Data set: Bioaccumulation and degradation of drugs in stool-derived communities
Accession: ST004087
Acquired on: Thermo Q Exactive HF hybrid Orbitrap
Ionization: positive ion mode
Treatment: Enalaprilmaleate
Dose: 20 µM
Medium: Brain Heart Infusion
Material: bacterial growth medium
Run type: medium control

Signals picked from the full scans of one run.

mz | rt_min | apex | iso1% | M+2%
399.2247 | 0.38 | 9.9e5 | - | -
674.4623 | 0.38 | 9.7e5 | - | -
585.4004 | 0.38 | 9.3e5 | 43 | -
194.1388 | 0.38 | 8.1e5 | - | -
179.1066 | 0.38 | 6.6e5 | - | -
384.3473 | 0.38 | 5.1e5 | - | -
328.2119 | 0.38 | 3.9e5 | - | -
105.0338 | 0.38 | 3.1e5 | - | -
239.1278 | 0.39 | 4.0e6 | - | -
600.1920 | 0.39 | 3.5e6 | 32 | 24
559.1653 | 0.39 | 3.5e6 | 29 | 16
163.0754 | 0.39 | 2.4e6 | - | -
179.1543 | 0.39 | 2.1e6 | - | -
213.1387 | 0.39 | 1.6e6 | - | -
380.3371 | 0.39 | 1.5e6 | - | -
155.1179 | 0.39 | 1.3e6 | - | -
336.3110 | 0.39 | 1.2e6 | - | -
188.1282 | 0.39 | 8.8e5 | - | -
393.2197 | 0.39 | 8.5e5 | - | -
165.0910 | 0.39 | 7.6e5 | - | -
220.1695 | 0.39 | 7.4e5 | - | -
421.2510 | 0.39 | 6.5e5 | - | -
158.1540 | 0.39 | 5.1e5 | - | -
598.1964 | 0.39 | 4.2e5 | - | -
225.1485 | 0.39 | 4.1e5 | - | -
454.2617 | 0.40 | 3.4e6 | 24 | -
500.2672 | 0.40 | 2.2e6 | 23 | 27
359.3156 | 0.40 | 2.2e6 | - | -
130.0500 | 0.40 | 2.0e6 | - | -
248.1477 | 0.40 | 1.6e6 | - | -
424.3633 | 0.40 | 1.4e6 | - | -
639.2713 | 0.40 | 1.2e6 | - | -
641.2695 | 0.40 | 1.1e6 | - | -
174.9533 | 0.40 | 1.1e6 | - | -
217.1070 | 0.40 | 1.1e6 | - | -
147.1128 | 0.40 | 9.0e5 | - | -
175.1190 | 0.40 | 8.9e5 | - | -
165.1388 | 0.40 | 7.1e5 | - | -
402.2674 | 0.40 | 5.1e5 | - | -
557.1701 | 0.40 | 4.0e5 | - | -
211.0866 | 0.40 | 4.5e6 | 15 | -
359.1965 | 0.40 | 4.5e6 | 23 | -
222.1853 | 0.40 | 3.6e6 | 14 | -
172.9564 | 0.40 | 3.4e6 | - | -
369.2459 | 0.40 | 3.3e6 | 22 | -
426.2303 | 0.40 | 3.0e6 | 28 | -
234.1321 | 0.40 | 2.8e6 | - | -
472.2359 | 0.40 | 2.3e6 | - | -
250.1647 | 0.40 | 1.7e6 | - | -
391.2919 | 0.40 | 1.5e6 | - | -
135.0918 | 0.40 | 1.4e6 | - | -
313.2737 | 0.40 | 1.3e6 | - | -
188.0005 | 0.40 | 1.2e6 | - | -
468.3898 | 0.40 | 9.6e5 | - | -
151.1230 | 0.40 | 9.1e5 | - | -
376.3423 | 0.40 | 8.6e5 | - | -
178.1226 | 0.40 | 8.5e5 | - | -
64.0163 | 0.40 | 7.5e5 | - | -
213.9830 | 0.40 | 7.5e5 | - | -
199.9753 | 0.40 | 7.0e5 | - | -
317.2183 | 0.40 | 6.7e5 | - | -
529.1384 | 0.40 | 5.7e5 | - | -
531.1341 | 0.41 | 4.6e6 | 25 | 14
345.2637 | 0.41 | 4.4e6 | - | -
572.1608 | 0.41 | 4.3e6 | 27 | 26
355.2843 | 0.41 | 4.2e6 | - | -
373.2951 | 0.41 | 4.1e6 | - | -
348.3111 | 0.41 | 1.7e6 | - | -
226.0121 | 0.41 | 1.1e6 | - | -
311.1855 | 0.42 | 4.5e6 | - | -
73.0653 | 0.42 | 3.8e6 | - | -
133.0649 | 0.42 | 2.4e6 | - | -
105.0702 | 0.42 | 1.7e6 | - | -
207.1592 | 0.42 | 1.7e6 | - | -
119.0857 | 0.42 | 1.6e6 | - | -
228.1959 | 0.42 | 1.4e6 | - | -
236.1283 | 0.42 | 9.2e5 | - | -
164.1071 | 0.42 | 9.0e5 | - | -
150.0915 | 0.42 | 8.7e5 | - | -
117.0912 | 0.42 | 8.3e5 | - | -
262.0745 | 0.42 | 8.3e5 | - | -
306.2179 | 0.42 | 7.0e5 | - | -
186.1489 | 0.42 | 5.3e5 | - | -
148.0604 | 0.42 | 5.1e5 | - | -
255.1592 | 0.42 | 4.6e5 | - | -
193.1701 | 0.42 | 4.2e6 | - | -
181.1336 | 0.42 | 3.4e6 | - | -
138.0914 | 0.42 | 2.7e6 | - | -
207.1856 | 0.42 | 2.6e6 | - | -
422.3476 | 0.42 | 2.2e6 | - | -
223.9884 | 0.42 | 1.9e6 | - | -
170.1176 | 0.42 | 1.7e6 | - | -
184.1333 | 0.42 | 1.6e6 | - | -
251.1854 | 0.42 | 1.5e6 | - | -
305.2184 | 0.42 | 1.5e6 | - | -
102.0917 | 0.42 | 1.5e6 | - | -
194.1176 | 0.42 | 1.2e6 | - | -
230.1177 | 0.42 | 1.2e6 | - | -
146.0601 | 0.42 | 1.1e6 | - | -
195.1493 | 0.42 | 1.1e6 | - | -
267.1704 | 0.42 | 1.1e6 | - | -
218.1176 | 0.42 | 1.1e6 | - | -
242.2843 | 0.42 | 1.1e6 | - | -
130.0864 | 0.42 | 1.0e6 | - | -
450.3790 | 0.42 | 1.0e6 | - | -
166.1227 | 0.42 | 1.0e6 | - | -
215.1180 | 0.42 | 9.4e5 | - | -
241.0971 | 0.42 | 8.6e5 | - | -
223.1442 | 0.42 | 8.5e5 | - | -
182.9755 | 0.42 | 8.1e5 | - | -
116.1072 | 0.42 | 8.0e5 | - | -
202.1439 | 0.42 | 7.6e5 | - | -
224.1281 | 0.42 | 7.3e5 | - | -
246.1699 | 0.42 | 7.2e5 | - | -
271.2018 | 0.42 | 6.5e5 | - | -
97.0651 | 0.42 | 6.4e5 | - | -
183.1017 | 0.42 | 6.3e5 | - | -
128.1071 | 0.42 | 6.1e5 | - | -
343.2231 | 0.42 | 5.9e5 | - | -
95.0859 | 0.42 | 5.6e5 | - | -
206.0812 | 0.42 | 5.4e5 | - | -
159.1129 | 0.42 | 5.4e5 | - | -
205.0172 | 0.42 | 4.9e5 | - | -
172.1333 | 0.42 | 4.7e5 | - | -
185.0922 | 0.42 | 4.6e5 | - | -
240.1230 | 0.42 | 4.4e5 | - | -
246.1125 | 0.42 | 4.4e5 | - | -
200.1282 | 0.42 | 4.4e5 | - | -
320.1705 | 0.42 | 4.1e5 | - | -
234.1126 | 0.42 | 3.9e5 | - | -
162.0915 | 0.42 | 3.7e5 | - | -
101.0600 | 0.42 | 3.6e5 | - | -
200.9958 | 0.43 | 3.7e6 | - | -
213.1598 | 0.43 | 3.4e6 | - | -
111.0205 | 0.43 | 3.3e6 | - | -
231.1123 | 0.43 | 3.3e6 | - | -
430.2007 | 0.43 | 3.2e6 | - | -
326.9201 | 0.43 | 3.1e6 | - | -
227.1755 | 0.43 | 3.0e6 | - | -
210.1125 | 0.43 | 3.0e6 | 13 | -
256.1593 | 0.43 | 2.9e6 | - | -
181.9883 | 0.43 | 2.7e6 | - | -
116.1436 | 0.43 | 2.7e6 | - | -
393.1220 | 0.43 | 2.6e6 | - | -
224.0117 | 0.43 | 2.5e6 | - | -
110.5221 | 0.43 | 2.5e6 | - | -
433.8193 | 0.43 | 2.1e6 | - | -
354.1114 | 0.43 | 2.1e6 | - | -
207.1129 | 0.43 | 2.0e6 | - | -
102.0553 | 0.43 | 1.9e6 | - | -
359.8187 | 0.43 | 1.9e6 | - | -
274.2742 | 0.43 | 1.9e6 | - | -
368.1269 | 0.43 | 1.8e6 | - | -
179.1180 | 0.43 | 1.8e6 | - | -
453.3074 | 0.43 | 1.7e6 | - | -
95.0608 | 0.43 | 1.7e6 | - | -
356.2544 | 0.43 | 1.6e6 | - | -
193.1336 | 0.43 | 1.6e6 | - | -
99.0141 | 0.43 | 1.6e6 | - | -
285.8937 | 0.43 | 1.6e6 | - | -
138.0550 | 0.43 | 1.6e6 | - | -
261.1600 | 0.43 | 1.5e6 | 28 | -
120.0809 | 0.43 | 1.5e6 | - | -
178.0862 | 0.43 | 1.5e6 | - | -
196.1333 | 0.43 | 1.4e6 | - | -
166.0976 | 0.43 | 1.3e6 | - | -
112.0182 | 0.43 | 1.3e6 | - | -
169.9773 | 0.43 | 1.3e6 | - | -
130.1592 | 0.43 | 1.3e6 | - | -
405.8240 | 0.43 | 1.3e6 | - | -
120.0446 | 0.43 | 1.3e6 | - | -
65.0061 | 0.43 | 1.3e6 | - | -
418.2339 | 0.43 | 1.3e6 | - | -
327.9185 | 0.43 | 1.2e6 | - | -
168.1020 | 0.43 | 1.2e6 | - | -
317.2072 | 0.43 | 1.2e6 | - | -
182.1177 | 0.43 | 1.2e6 | - | -
342.1813 | 0.43 | 1.2e6 | - | -
311.0692 | 0.43 | 1.2e6 | - | -
253.1547 | 0.43 | 1.1e6 | - | -
209.1285 | 0.43 | 1.1e6 | - | -
219.1128 | 0.43 | 1.1e6 | - | -
301.2123 | 0.43 | 1.1e6 | - | -
140.0706 | 0.43 | 1.0e6 | - | -
196.0968 | 0.43 | 1.0e6 | - | -
505.7493 | 0.43 | 1.0e6 | - | -
237.1236 | 0.43 | 1.0e6 | - | -
246.8625 | 0.43 | 9.9e5 | - | -
88.0761 | 0.43 | 9.8e5 | - | -
350.1001 | 0.43 | 9.5e5 | - | -
208.0969 | 0.43 | 9.4e5 | - | -
193.0972 | 0.43 | 9.3e5 | - | -
219.1745 | 0.43 | 8.9e5 | - | -
303.9042 | 0.43 | 8.7e5 | - | -
332.9113 | 0.43 | 8.2e5 | - | -
407.8244 | 0.43 | 8.2e5 | - | -
136.0758 | 0.43 | 8.2e5 | - | -
122.0602 | 0.43 | 8.0e5 | - | -
173.0921 | 0.43 | 7.9e5 | - | -
201.1024 | 0.43 | 7.5e5 | - | -
